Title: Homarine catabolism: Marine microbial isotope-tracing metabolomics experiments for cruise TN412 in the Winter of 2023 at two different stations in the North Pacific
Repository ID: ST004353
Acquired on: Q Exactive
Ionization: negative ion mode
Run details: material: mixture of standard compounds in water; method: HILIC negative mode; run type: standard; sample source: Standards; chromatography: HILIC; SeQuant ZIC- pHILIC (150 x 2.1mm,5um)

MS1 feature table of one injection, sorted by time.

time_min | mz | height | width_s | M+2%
4.38 | 96.984 | 3.8e4 | 10 | -
4.43 | 311.169 | 5.3e4 | 21 | -
4.44 | 94.003 | 6.9e4 | 29 | -
4.44 | 114.935 | 6.5e4 | 15 | -
4.44 | 112.050 | 5.5e4 | 8 | -
4.44 | 112.039 | 4.8e4 | 9 | -
4.44 | 165.041 | 3.9e4 | 8 | -
4.46 | 63.999 | 8.9e4 | 242 | -
4.46 | 159.030 | 4.7e4 | 8 | -
4.46 | 97.028 | 3.7e4 | 22 | -
4.48 | 176.057 | 4.0e4 | 15 | -
4.49 | 61.027 | 7.5e4 | 27 | -
4.49 | 293.176 | 6.4e4 | 51 | -
4.49 | 172.957 | 5.8e4 | 33 | -
4.51 | 117.045 | 4.9e4 | 7 | -
4.52 | 151.062 | 7.8e4 | 70 | -
4.52 | 119.035 | 4.3e4 | 15 | -
4.54 | 139.050 | 6.5e4 | 10 | -
4.54 | 114.935 | 5.1e4 | 17 | -
4.54 | 312.011 | 4.4e4 | 12 | -
4.55 | 214.081 | 1.1e5 | 14 | -
4.55 | 212.236 | 5.4e4 | 6 | -
4.55 | 132.019 | 5.0e4 | 7 | -
4.55 | 211.073 | 4.4e4 | 23 | -
4.55 | 237.089 | 3.8e4 | 11 | -
4.55 | 116.042 | 3.6e4 | 26 | -
4.58 | 134.054 | 4.8e4 | 28 | -
4.58 | 243.100 | 4.3e4 | 17 | -
4.58 | 218.105 | 4.1e4 | 10 | -
4.60 | 172.062 | 1.9e5 | 43 | -
4.60 | 146.071 | 1.8e5 | 43 | -
4.60 | 122.071 | 1.1e5 | 14 | -
4.60 | 98.035 | 1.1e5 | 13 | -
4.60 | 154.061 | 6.0e4 | 15 | -
4.60 | 179.057 | 5.3e4 | 21 | -
4.60 | 241.084 | 5.3e4 | 19 | -
4.60 | 151.070 | 4.9e4 | 7 | -
4.60 | 178.061 | 4.8e4 | 19 | -
4.60 | 99.055 | 4.5e4 | 19 | -
4.60 | 131.060 | 3.9e4 | 11 | -
